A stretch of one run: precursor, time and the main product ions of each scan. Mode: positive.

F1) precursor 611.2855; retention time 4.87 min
233.0822 [64]
267.1392 [78]
269.1370 [64]
319.1841 [73]
337.1069 [125]
365.1330 [999]
366.1295 [224]
367.1292 [104]
609.2564 [152]
609.3752 [93]

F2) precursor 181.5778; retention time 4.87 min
102.9621 [233]
121.0942 [999]
123.0456 [835]
135.0807 [944]
135.1167 [890]

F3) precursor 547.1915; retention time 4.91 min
93.0703 [32]
147.1215 [33]
233.0688 [95]
337.0605 [163]
337.1043 [999]
337.2172 [38]
338.1042 [104]
429.9930 [36]
544.2877 [32]
545.3451 [72]

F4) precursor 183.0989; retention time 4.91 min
115.0232 [171]
121.1088 [52]
159.9156 [143]
159.9527 [101]
159.9665 [104]
165.0975 [164]
167.0947 [117]
183.0985 [999]

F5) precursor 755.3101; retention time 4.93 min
167.0834 [75]
175.1141 [68]
253.1626 [114]
256.1408 [70]
515.2325 [105]
575.2468 [84]
636.2606 [74]
695.2779 [128]
696.2840 [134]
755.3126 [999]

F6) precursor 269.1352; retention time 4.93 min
87.0324 [114]
95.0420 [134]
99.0477 [62]
100.9721 [77]
159.1220 [116]
164.0736 [84]
170.0773 [66]
267.1246 [114]
267.1508 [171]
269.1373 [999]

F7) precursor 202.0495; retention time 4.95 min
167.0481 [835]
174.0556 [999]
177.9471 [447]
178.9563 [641]
187.0997 [462]
197.0024 [805]

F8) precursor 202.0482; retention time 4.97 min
87.0280 [297]
105.0268 [172]
113.0929 [140]
161.0960 [190]
178.9401 [53]
179.0849 [237]
189.1159 [112]
202.0496 [999]

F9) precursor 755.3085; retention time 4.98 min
168.1005 [119]
253.1573 [156]
335.1670 [94]
352.2293 [99]
445.2159 [107]
576.2080 [101]
635.2517 [129]
696.3123 [99]
711.9816 [128]
755.3108 [999]

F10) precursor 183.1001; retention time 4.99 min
83.0419 [176]
123.1156 [158]
165.1269 [279]
171.9859 [149]
177.9801 [146]
183.0969 [999]

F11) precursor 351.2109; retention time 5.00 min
137.0586 [151]
167.1074 [215]
183.1027 [147]
193.1131 [123]
241.1005 [111]
299.1374 [117]
349.1067 [121]
349.1427 [107]
349.1989 [151]
351.2067 [999]

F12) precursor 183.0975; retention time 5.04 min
98.9899 [193]
111.0747 [122]
124.0274 [132]
128.9887 [105]
159.9754 [98]
173.0819 [91]
183.0990 [999]

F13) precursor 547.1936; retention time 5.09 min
129.1176 [58]
217.1564 [62]
233.0804 [186]
337.0621 [241]
337.1037 [999]
337.2224 [63]
338.1060 [286]
339.1119 [84]
371.2296 [69]
545.3531 [84]

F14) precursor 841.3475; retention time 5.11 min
220.1117 [78]
221.1273 [87]
280.1666 [79]
460.1464 [82]
482.1902 [67]
601.2382 [73]
661.2650 [66]
781.3275 [151]
782.3074 [117]
841.3463 [999]

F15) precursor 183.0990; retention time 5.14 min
102.9729 [44]
141.9477 [114]
159.9800 [124]
165.0851 [181]
183.0974 [999]

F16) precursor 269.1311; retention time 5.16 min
139.1147 [669]
141.0166 [999]
155.1680 [510]
195.1333 [181]
207.1249 [468]
222.0580 [255]
250.1417 [404]
251.1934 [329]
267.1583 [606]
267.2162 [829]

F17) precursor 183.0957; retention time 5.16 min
125.0551 [999]
165.0531 [179]
165.0920 [104]

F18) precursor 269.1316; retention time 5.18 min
111.0865 [130]
147.1171 [211]
152.0643 [211]
169.0131 [125]
169.9974 [128]
227.1949 [128]
250.1502 [137]
251.1982 [303]
263.1183 [123]
269.1290 [999]

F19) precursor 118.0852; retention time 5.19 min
105.0514 [999]

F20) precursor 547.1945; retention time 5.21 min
180.1708 [75]
225.1899 [69]
233.0756 [254]
234.0751 [83]
261.1056 [149]
337.1043 [999]
337.2262 [64]
338.1066 [295]
339.1118 [71]
545.3423 [222]

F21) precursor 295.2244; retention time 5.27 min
95.0481 [185]
95.0824 [204]
175.1508 [211]
179.1441 [209]
189.1189 [266]
207.1422 [180]
277.2099 [605]
279.2299 [252]
293.2102 [301]
295.2224 [999]

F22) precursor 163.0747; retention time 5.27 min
105.0332 [351]
163.0730 [999]

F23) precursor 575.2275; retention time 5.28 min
261.0578 [101]
261.1066 [999]
262.1158 [107]
267.1622 [110]
337.1002 [987]
338.1083 [207]
365.1421 [625]
366.1381 [232]
557.3365 [90]
573.3136 [84]

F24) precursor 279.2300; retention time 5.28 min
126.1235 [796]
149.1278 [834]
177.1282 [758]
178.0864 [935]
181.1156 [935]
225.0222 [683]
233.1220 [999]
244.0926 [935]
263.1927 [683]
277.2134 [708]

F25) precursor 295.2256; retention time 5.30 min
93.0658 [207]
95.0545 [168]
135.1105 [181]
225.1936 [178]
261.2274 [304]
275.2125 [184]
277.2090 [456]
278.2084 [244]
279.2277 [999]
293.2021 [220]

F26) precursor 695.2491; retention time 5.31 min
248.1655 [79]
322.9194 [85]
335.2130 [89]
337.0484 [229]
337.1042 [482]
338.1031 [135]
381.1320 [999]
382.1346 [248]
477.1943 [71]
693.2952 [77]

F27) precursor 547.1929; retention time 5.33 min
115.0316 [80]
233.0742 [178]
261.1059 [71]
336.1935 [83]
337.1067 [999]
338.0959 [296]
375.2531 [82]
377.2103 [87]
545.3415 [213]
545.3840 [94]

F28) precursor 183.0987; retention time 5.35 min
97.9704 [164]
115.1108 [115]
161.9705 [203]
164.0825 [54]
170.0615 [197]
179.9805 [191]
183.0996 [999]

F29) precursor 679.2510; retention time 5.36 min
337.1025 [535]
338.1051 [121]
363.1245 [27]
365.1326 [999]
366.1385 [310]

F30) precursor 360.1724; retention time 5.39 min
102.0581 [85]
105.0307 [375]
149.0598 [277]
163.0072 [95]
163.0734 [999]
164.0832 [249]
173.1078 [93]
180.0486 [90]
306.2969 [112]
322.2156 [90]

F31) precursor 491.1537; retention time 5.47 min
105.0317 [451]
132.0980 [180]
149.0611 [691]
160.9899 [495]
267.0578 [241]
334.0939 [999]
371.0818 [183]
373.2230 [213]
475.1131 [342]
476.0982 [185]

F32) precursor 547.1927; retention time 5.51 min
233.0764 [182]
234.0511 [22]
234.0804 [24]
267.1529 [22]
337.0260 [38]
337.1025 [999]
338.1069 [112]
339.1201 [31]
545.3071 [25]
545.3456 [27]

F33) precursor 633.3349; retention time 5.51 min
249.1079 [49]
303.1848 [67]
318.1601 [64]
319.1571 [57]
319.2229 [117]
337.0051 [52]
337.1012 [999]
338.1154 [160]
365.1169 [49]
424.2451 [50]

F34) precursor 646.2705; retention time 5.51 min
149.0557 [808]
315.1204 [637]
316.1263 [116]
317.1461 [76]
331.1456 [92]
331.2257 [101]
334.1945 [78]
337.0267 [86]
337.1006 [999]
611.3531 [86]

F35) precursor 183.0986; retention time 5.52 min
123.0797 [109]
159.9712 [144]
165.0800 [179]
177.9957 [128]
183.0984 [999]

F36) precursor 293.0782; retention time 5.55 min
99.0775 [66]
107.0544 [85]
165.1658 [67]
181.1164 [72]
182.7814 [70]
193.1125 [67]
245.2165 [71]
291.1736 [105]
291.2022 [103]
293.0754 [999]

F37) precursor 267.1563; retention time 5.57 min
94.0714 [151]
99.0809 [93]
109.0665 [111]
169.1103 [94]
207.1404 [93]
207.2139 [94]
235.0822 [87]
249.1733 [104]
251.1972 [85]
267.1538 [999]

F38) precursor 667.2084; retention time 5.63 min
192.9747 [166]
282.0399 [150]
335.2193 [150]
337.1057 [999]
338.0995 [336]
351.2080 [148]
354.0867 [209]
665.2552 [188]
665.4190 [292]
665.4479 [192]

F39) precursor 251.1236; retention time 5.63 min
97.0776 [895]
160.9951 [916]
178.0540 [978]
193.0836 [791]
232.1651 [666]
233.1486 [291]
233.1939 [999]
243.0560 [770]

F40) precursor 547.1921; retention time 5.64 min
233.0739 [129]
275.1129 [49]
311.2459 [34]
337.0296 [35]
337.1010 [999]
338.1032 [184]
529.3416 [33]
545.1656 [73]
545.2985 [39]
545.3432 [117]

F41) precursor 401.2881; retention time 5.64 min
98.0651 [62]
149.0569 [73]
163.0738 [122]
164.0649 [50]
239.0999 [43]
247.0640 [51]
275.1200 [54]
339.2295 [41]
399.2939 [49]
401.2870 [999]

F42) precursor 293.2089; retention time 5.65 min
83.0894 [161]
151.0959 [184]
191.1418 [150]
197.0074 [172]
253.1407 [908]
275.2174 [159]
277.2086 [231]
291.1916 [263]
291.2642 [161]
293.2056 [999]

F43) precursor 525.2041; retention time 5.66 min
133.0855 [81]
191.0684 [60]
193.0771 [58]
261.1090 [170]
324.1494 [60]
337.1093 [72]
367.1826 [64]
403.1757 [81]
409.1316 [79]
525.2050 [999]

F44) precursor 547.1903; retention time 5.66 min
191.1245 [62]
233.0777 [150]
319.2114 [79]
333.1218 [177]
337.1047 [999]
338.0662 [82]
338.1065 [159]
339.1133 [65]
545.1733 [216]
545.3500 [159]

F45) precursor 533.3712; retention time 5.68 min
213.1154 [38]
226.0553 [37]
275.1662 [32]
317.1429 [42]
336.1786 [36]
359.1413 [40]
380.0537 [34]
447.2068 [34]
531.3624 [139]
533.3676 [999]

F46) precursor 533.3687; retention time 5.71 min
125.0678 [53]
131.0789 [50]
337.1115 [56]
347.1706 [52]
430.2078 [58]
530.3488 [46]
531.2721 [59]
531.3199 [72]
531.3595 [175]
533.3716 [999]

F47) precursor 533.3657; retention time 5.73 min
133.0763 [37]
177.1016 [45]
295.2217 [42]
313.2441 [37]
337.0972 [49]
338.1022 [37]
500.1265 [39]
531.2358 [58]
531.3315 [112]
533.3706 [999]

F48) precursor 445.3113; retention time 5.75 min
164.1431 [44]
179.0405 [46]
179.0943 [46]
205.0848 [34]
277.2080 [34]
372.1567 [36]
443.1386 [55]
443.2767 [98]
443.3387 [50]
445.3160 [999]

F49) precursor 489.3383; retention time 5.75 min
163.1523 [42]
173.1212 [59]
215.1588 [53]
239.1431 [45]
261.0985 [54]
261.1241 [76]
293.2276 [46]
319.2245 [46]
487.3112 [71]
489.3358 [999]

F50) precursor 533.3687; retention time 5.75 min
125.1030 [56]
233.0770 [65]
252.1042 [55]
261.1122 [52]
305.1305 [58]
345.1760 [82]
363.2109 [51]
530.3626 [48]
531.3571 [238]
533.3751 [999]

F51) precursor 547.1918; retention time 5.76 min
205.0437 [44]
233.0558 [84]
233.0772 [195]
233.1354 [36]
337.0392 [48]
337.1040 [999]
338.1124 [171]
339.1911 [35]
545.2694 [34]
545.3484 [76]

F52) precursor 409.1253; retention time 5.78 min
99.0829 [452]
105.0349 [999]
105.0722 [690]
157.0798 [444]
189.1058 [484]
219.1244 [452]
253.1790 [468]
269.1843 [626]
287.1122 [428]
331.0816 [476]

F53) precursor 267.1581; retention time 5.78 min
97.0953 [75]
189.1269 [79]
195.0628 [65]
199.1507 [93]
219.0667 [71]
249.1488 [115]
251.1149 [107]
251.2062 [90]
265.1891 [104]
267.1548 [999]

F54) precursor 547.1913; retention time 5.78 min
233.0814 [106]
255.2204 [46]
336.9731 [36]
337.0325 [46]
337.1061 [999]
338.0275 [37]
338.1079 [202]
545.1539 [43]
545.2740 [64]
545.3439 [90]

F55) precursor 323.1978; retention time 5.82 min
105.0360 [71]
136.9995 [538]
155.0146 [144]
178.0306 [82]
193.0571 [157]
211.0697 [622]
249.1296 [119]
267.1306 [764]
268.1336 [82]
323.1942 [999]

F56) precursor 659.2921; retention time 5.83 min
289.1186 [23]
337.1052 [141]
338.0942 [22]
345.1785 [999]
346.1799 [161]
365.1362 [21]

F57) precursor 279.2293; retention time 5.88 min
91.0503 [374]
95.0853 [402]
109.1010 [999]
147.1180 [352]
188.1566 [419]
204.1200 [352]
232.0549 [368]
237.1639 [363]
250.0875 [346]
263.1971 [368]

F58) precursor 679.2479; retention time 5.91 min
337.0099 [20]
337.1024 [543]
338.0338 [25]
338.1041 [72]
339.1115 [22]
365.1330 [999]
366.1382 [166]
367.1433 [38]

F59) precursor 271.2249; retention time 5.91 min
109.1013 [999]
110.1070 [528]
119.0629 [563]
123.1158 [482]
125.1225 [735]
129.1036 [563]
149.1301 [735]
217.2024 [792]
225.1778 [482]
253.2139 [597]

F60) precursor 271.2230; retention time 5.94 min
143.0724 [98]
179.1316 [86]
197.1466 [102]
207.1845 [131]
217.1147 [84]
218.1984 [107]
235.1762 [95]
254.2026 [75]
269.1374 [156]
271.2234 [999]

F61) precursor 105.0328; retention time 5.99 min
105.0078 [152]
105.0325 [999]
105.0985 [53]

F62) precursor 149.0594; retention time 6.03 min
105.0343 [306]
149.0595 [999]

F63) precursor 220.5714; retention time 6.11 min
93.0671 [185]
105.0351 [620]
106.0398 [138]
161.0425 [133]
163.0726 [999]
196.9652 [125]
215.0227 [125]

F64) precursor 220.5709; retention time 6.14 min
105.0333 [999]
163.0730 [495]
164.0853 [104]
178.9901 [132]
197.0017 [274]
198.0042 [120]
211.9684 [186]
214.9796 [95]
215.0287 [394]
219.0681 [120]

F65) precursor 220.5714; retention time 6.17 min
88.9187 [75]
105.0338 [464]
106.0356 [75]
133.0591 [78]
163.0758 [999]
164.0739 [117]
173.0375 [110]
197.0060 [115]
215.0078 [96]
217.0084 [81]

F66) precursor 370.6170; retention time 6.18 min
105.0350 [999]
106.0392 [149]
163.0722 [980]
209.2307 [116]
233.0020 [120]
235.0105 [120]
317.0116 [118]
334.0058 [132]
353.2538 [132]
368.1404 [146]

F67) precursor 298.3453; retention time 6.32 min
95.0848 [47]
109.1034 [42]
125.1024 [52]
131.0883 [35]
169.1184 [32]
186.2200 [55]
279.1898 [30]
279.2327 [163]
280.2411 [45]
298.3474 [999]

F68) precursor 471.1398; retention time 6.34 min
85.0963 [59]
89.0606 [56]
133.0878 [42]
155.1053 [42]
161.1053 [54]
229.1862 [59]
261.1111 [57]
291.2286 [49]
469.1641 [43]
471.1367 [999]

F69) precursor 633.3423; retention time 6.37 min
133.0857 [57]
165.0836 [55]
221.1448 [57]
291.2279 [55]
319.2136 [55]
328.3239 [50]
337.0380 [49]
337.1033 [999]
338.0984 [170]
365.1326 [54]

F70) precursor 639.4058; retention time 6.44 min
99.0889 [35]
133.0807 [38]
177.1130 [115]
265.1565 [43]
323.1788 [50]
325.1888 [32]
337.0952 [59]
365.1296 [37]
459.2581 [40]
639.4062 [999]

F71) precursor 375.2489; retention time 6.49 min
139.1591 [79]
149.0486 [130]
150.0521 [94]
177.1269 [99]
195.1251 [199]
243.1959 [74]
319.2198 [65]
353.2028 [69]
355.2072 [86]
375.2519 [999]

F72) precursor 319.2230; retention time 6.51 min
115.0795 [86]
123.1166 [66]
177.1495 [106]
179.1792 [46]
189.1214 [40]
261.1248 [46]
284.2532 [41]
317.1184 [41]
319.2201 [999]

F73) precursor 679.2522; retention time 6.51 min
337.0543 [67]
337.1023 [514]
338.1052 [99]
365.1337 [999]
366.0840 [37]
366.1419 [189]
367.1439 [36]
677.3575 [25]
677.4068 [42]
677.4467 [25]

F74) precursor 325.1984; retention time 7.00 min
99.1158 [22]
135.1149 [18]
154.0547 [14]
163.1530 [18]
186.2200 [45]
269.1330 [22]
270.1534 [15]
307.2568 [19]
308.2500 [23]
325.1985 [999]

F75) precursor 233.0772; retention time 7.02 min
163.0731 [34]
189.1622 [43]
233.0755 [999]

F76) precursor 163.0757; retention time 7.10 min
105.0263 [120]
105.0378 [133]
106.0441 [131]
163.0731 [999]

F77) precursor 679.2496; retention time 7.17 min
289.2502 [27]
337.1047 [358]
338.1084 [95]
365.1367 [999]
366.1299 [196]
367.1301 [36]
367.1712 [23]
478.3582 [21]
676.4977 [42]
677.4815 [75]

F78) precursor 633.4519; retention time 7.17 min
269.1556 [63]
335.8962 [74]
397.2653 [82]
411.3507 [72]
447.1023 [73]
615.4373 [102]
616.4451 [140]
617.4567 [71]
631.4394 [94]
633.4539 [999]

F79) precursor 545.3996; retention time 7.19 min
161.0460 [29]
193.1244 [28]
233.0656 [40]
337.0587 [37]
337.1006 [127]
338.1153 [34]
359.1952 [32]
542.3056 [25]
543.3848 [66]
545.4017 [999]

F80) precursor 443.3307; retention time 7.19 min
106.0538 [72]
135.1042 [85]
179.0634 [85]
206.1981 [104]
225.0752 [81]
423.3592 [94]
425.3310 [195]
426.3390 [98]
427.3498 [77]
443.3343 [999]

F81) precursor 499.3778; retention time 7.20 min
119.0826 [61]
261.0931 [85]
262.1215 [57]
379.2454 [53]
455.3235 [55]
480.4326 [54]
481.3686 [57]
497.3082 [57]
497.3561 [169]
499.3725 [999]

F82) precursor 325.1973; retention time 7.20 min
145.1255 [35]
173.9879 [20]
185.0385 [23]
193.0672 [23]
197.1183 [27]
199.1517 [23]
227.2047 [21]
263.0368 [21]
307.2327 [27]
325.1932 [999]

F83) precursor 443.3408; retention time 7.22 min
109.1051 [103]
176.1435 [62]
247.1417 [57]
298.2385 [73]
334.1854 [61]
427.3425 [128]
440.4464 [62]
441.3482 [75]
441.3698 [82]
443.3344 [999]

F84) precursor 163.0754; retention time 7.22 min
95.0486 [114]
105.0214 [261]
105.0345 [594]
144.8390 [114]
163.0723 [999]

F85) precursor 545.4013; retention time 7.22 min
97.0652 [95]
174.1461 [90]
193.1216 [85]
337.1037 [887]
338.1131 [150]
345.2196 [88]
527.3748 [90]
543.3301 [165]
543.3806 [172]
545.4041 [999]

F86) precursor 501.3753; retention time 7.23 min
254.1139 [27]
258.2316 [31]
315.1925 [35]
355.2530 [28]
466.3870 [31]
468.3474 [28]
499.1534 [38]
499.3310 [125]
499.3781 [421]
501.3765 [999]

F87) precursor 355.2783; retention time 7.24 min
121.0359 [130]
187.1325 [103]
265.2592 [121]
289.0906 [99]
331.3104 [130]
333.2908 [137]
338.3018 [85]
349.3119 [115]
353.2622 [83]
355.2792 [999]

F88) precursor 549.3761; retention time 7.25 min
243.1247 [69]
337.0537 [50]
337.1064 [379]
338.1006 [77]
339.1130 [71]
421.2244 [98]
518.3735 [45]
546.3989 [98]
547.3704 [195]
549.3762 [999]

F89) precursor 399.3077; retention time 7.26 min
95.0824 [125]
109.1059 [93]
165.0972 [108]
183.1215 [117]
220.0957 [100]
233.0748 [100]
271.0851 [94]
397.3084 [125]
397.3370 [130]
399.3064 [999]

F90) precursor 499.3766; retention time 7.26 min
89.0627 [47]
99.0473 [42]
153.0917 [47]
365.1318 [46]
431.0819 [42]
483.3381 [55]
483.3686 [67]
484.3690 [74]
497.3678 [151]
499.3773 [999]

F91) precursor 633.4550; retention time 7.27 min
242.1890 [111]
284.2619 [100]
315.2474 [111]
336.2074 [96]
337.1097 [163]
359.2081 [109]
423.2787 [114]
631.3201 [201]
631.4175 [773]
633.4496 [999]

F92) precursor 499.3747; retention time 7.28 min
245.0599 [44]
261.0908 [55]
261.1181 [37]
262.1782 [37]
416.3696 [55]
426.3017 [40]
483.3711 [71]
497.2725 [74]
497.3489 [86]
499.3737 [999]

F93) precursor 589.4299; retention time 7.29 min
109.0710 [41]
177.1078 [46]
255.2168 [41]
331.1797 [39]
411.3611 [171]
412.3679 [98]
433.1894 [40]
539.3801 [43]
571.4218 [69]
589.4288 [999]

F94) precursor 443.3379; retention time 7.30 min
125.0968 [78]
201.1494 [69]
233.0710 [108]
315.0908 [69]
333.0952 [72]
389.1560 [111]
425.2962 [72]
426.3470 [71]
441.3273 [176]
443.3365 [999]

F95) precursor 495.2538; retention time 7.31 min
95.0704 [108]
429.3455 [120]
439.1888 [149]
441.1855 [209]
442.1883 [147]
457.2977 [104]
479.3918 [307]
480.3771 [103]
493.3070 [117]
495.2539 [999]

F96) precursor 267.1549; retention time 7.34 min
111.1205 [172]
135.1202 [205]
165.1643 [136]
213.0030 [133]
249.1453 [139]
265.1369 [184]
265.2242 [98]
265.2549 [92]
267.1515 [999]

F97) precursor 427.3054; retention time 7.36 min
94.0732 [87]
109.0921 [92]
203.1501 [84]
209.1054 [92]
269.1871 [101]
313.2735 [98]
411.3360 [115]
425.2782 [105]
425.3670 [131]
427.2993 [999]

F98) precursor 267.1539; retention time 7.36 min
97.1009 [111]
110.1124 [84]
223.1901 [107]
267.1501 [999]

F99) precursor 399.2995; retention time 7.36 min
115.0749 [107]
127.1126 [105]
133.1039 [116]
185.1214 [92]
227.1281 [87]
249.2110 [127]
311.2528 [114]
397.2495 [107]
397.3284 [256]
399.3021 [999]

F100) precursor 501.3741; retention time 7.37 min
95.0875 [96]
177.0158 [110]
189.1562 [96]
253.2301 [122]
261.1095 [150]
291.1262 [89]
483.3594 [162]
498.3791 [92]
499.3767 [999]
501.3721 [642]

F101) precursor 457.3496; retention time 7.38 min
150.1404 [123]
223.1523 [123]
237.1907 [114]
273.2143 [116]
427.3161 [124]
431.3439 [138]
455.2934 [178]
455.3188 [226]
455.3568 [259]
457.3484 [999]

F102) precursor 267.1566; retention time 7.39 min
249.1276 [100]
249.1571 [137]
263.9003 [61]
267.1547 [999]

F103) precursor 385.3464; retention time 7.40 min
83.0481 [279]
145.1027 [294]
171.1067 [315]
229.0380 [233]
241.1927 [394]
367.3336 [874]
368.3438 [344]
369.2741 [218]
383.2731 [999]
385.3419 [799]

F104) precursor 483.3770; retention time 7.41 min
185.0860 [76]
185.1138 [81]
319.2729 [74]
337.2465 [105]
444.3090 [89]
446.3511 [94]
464.3775 [91]
465.3743 [136]
481.3415 [193]
483.3806 [999]

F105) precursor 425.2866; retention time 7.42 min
95.0877 [35]
103.0723 [43]
162.9807 [37]
180.9907 [38]
229.1859 [36]
238.0532 [36]
279.1975 [49]
366.1501 [52]
423.2357 [39]
425.2871 [999]

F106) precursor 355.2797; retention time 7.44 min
121.0729 [106]
147.0734 [96]
173.1298 [157]
185.1876 [89]
203.1858 [106]
222.0569 [167]
225.0681 [101]
230.1586 [87]
331.2982 [273]
355.2785 [999]

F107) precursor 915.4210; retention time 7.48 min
259.0301 [60]
315.0936 [137]
499.2415 [41]
527.2357 [56]
545.2575 [38]
601.1395 [33]
601.1899 [44]
601.3088 [999]
602.3096 [277]
603.3219 [50]

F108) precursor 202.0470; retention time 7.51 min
129.0689 [89]
159.1190 [139]
202.0469 [999]

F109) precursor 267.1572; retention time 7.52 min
132.0854 [137]
153.0900 [140]
163.1236 [102]
249.1270 [145]
267.1532 [999]

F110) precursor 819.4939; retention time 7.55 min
175.1086 [44]
313.2500 [84]
339.2503 [45]
365.1347 [107]
415.1862 [46]
423.2829 [43]
445.3141 [59]
476.2868 [60]
589.2799 [43]
819.4891 [999]

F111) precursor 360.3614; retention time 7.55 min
91.0533 [126]
105.0333 [145]
123.0822 [124]
135.1261 [111]
150.1279 [126]
163.0738 [999]
164.0795 [220]
201.9731 [115]
268.2979 [290]
285.0039 [117]

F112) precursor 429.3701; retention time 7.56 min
93.0702 [130]
173.1307 [130]
191.1764 [182]
345.2794 [174]
393.3562 [323]
411.3553 [390]
412.3281 [206]
412.3663 [225]
427.3086 [184]
429.3675 [999]

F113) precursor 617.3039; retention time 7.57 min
133.0969 [107]
175.1154 [111]
187.1077 [99]
315.0861 [345]
317.1742 [102]
337.1000 [102]
389.1755 [220]
615.3176 [106]
615.4426 [277]
617.3051 [999]

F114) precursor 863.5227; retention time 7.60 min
109.1016 [41]
401.2730 [48]
477.2595 [47]
551.2964 [123]
551.3309 [190]
552.2880 [34]
552.3264 [84]
860.5935 [34]
861.5767 [62]
863.5192 [999]

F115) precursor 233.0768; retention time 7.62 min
173.1338 [60]
197.0450 [53]
216.8913 [53]
217.1592 [50]
231.1404 [28]
233.0780 [999]

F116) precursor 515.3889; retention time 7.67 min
89.0424 [248]
126.0993 [248]
193.0887 [235]
225.1520 [230]
237.1633 [261]
263.8014 [287]
283.2555 [230]
314.2401 [278]
513.2531 [295]
513.3583 [999]

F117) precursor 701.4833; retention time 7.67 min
125.0971 [149]
237.1043 [106]
295.1776 [111]
684.5456 [102]
688.4576 [122]
697.4156 [102]
699.3988 [141]
699.4532 [119]
699.4896 [101]
701.4786 [999]

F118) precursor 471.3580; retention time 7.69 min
109.1068 [850]
175.1481 [797]
186.1076 [797]
189.1166 [972]
205.1983 [864]
233.1518 [999]
263.2171 [999]
319.2289 [891]
432.2865 [878]
469.3422 [850]

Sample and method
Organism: Homo sapiens
MS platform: maXis
This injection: extract: 80% methanol; method: reverse phase C18, positive ESI, maXis II; clinical group: deceased; treatment: decomposition of donor body outdoors; material: skin swab
Title: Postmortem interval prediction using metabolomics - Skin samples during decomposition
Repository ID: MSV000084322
